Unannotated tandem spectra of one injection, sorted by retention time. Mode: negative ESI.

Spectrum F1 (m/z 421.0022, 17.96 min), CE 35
Peak m/z  Relative
172.8806  2
191.0738  100
317.0415  15
331.1882  1
359.0647  1
375.1942  2
376.6889  1
403.1134  13

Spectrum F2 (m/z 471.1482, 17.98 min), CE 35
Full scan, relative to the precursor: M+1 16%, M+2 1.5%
Peak m/z  Relative
341.2005  100
387.1222  1
424.9999  4

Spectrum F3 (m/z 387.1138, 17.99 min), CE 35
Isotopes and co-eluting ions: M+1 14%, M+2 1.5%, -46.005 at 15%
Peak m/z  Relative
341.1089  100

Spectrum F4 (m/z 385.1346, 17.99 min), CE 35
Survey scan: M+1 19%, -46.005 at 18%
Peak m/z  Relative
339.2073  100

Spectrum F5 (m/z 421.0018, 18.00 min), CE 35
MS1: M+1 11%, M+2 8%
Peak m/z  Relative
190.9790  100
283.1819  1
291.2173  1
316.3460  1
317.1382  12
348.9013  2
357.0787  2
375.1792  4
403.1012  7

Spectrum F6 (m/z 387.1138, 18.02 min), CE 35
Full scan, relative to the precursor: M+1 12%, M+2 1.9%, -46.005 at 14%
Peak m/z  Relative
341.1971  100

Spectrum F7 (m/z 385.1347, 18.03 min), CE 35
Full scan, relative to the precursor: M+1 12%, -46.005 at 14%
Peak m/z  Relative
339.1716  100

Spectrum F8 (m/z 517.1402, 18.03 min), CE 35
Peak m/z  Relative
297.3025  66
317.1177  47
325.2144  55
341.2451  27
369.2555  53
383.0513  23
386.8248  100
429.1679  90
470.9485  81
499.1339  47

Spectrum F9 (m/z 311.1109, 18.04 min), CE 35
Peak m/z  Relative
128.9686  100
181.1028  1
183.0899  2
191.0987  2
218.8810  1
248.9851  3
264.9972  2
267.0854  4
293.0312  1

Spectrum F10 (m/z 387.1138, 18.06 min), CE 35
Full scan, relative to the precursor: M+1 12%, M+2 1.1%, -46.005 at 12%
Peak m/z  Relative
341.1458  100

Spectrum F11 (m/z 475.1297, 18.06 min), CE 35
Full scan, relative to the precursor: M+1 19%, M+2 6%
Peak m/z  Relative
327.0798  5
343.9661  7
345.0626  18
371.0474  16
413.1855  30
415.0032  7
428.7756  14
430.4161  16
455.1898  6
457.0630  100

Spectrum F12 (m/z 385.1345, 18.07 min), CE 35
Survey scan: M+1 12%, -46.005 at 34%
Peak m/z  Relative
339.1574  100

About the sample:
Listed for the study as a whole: Petroselinum crispum, blank sample
Mass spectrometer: LTQ-FT (Thermo Fisher Scientific)
This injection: organism: Petroselinum crispum; treatment: cultivation shelf grown, 15N labeled; cultivar: Paramount
Dataset: LC-MS analysis of parsley
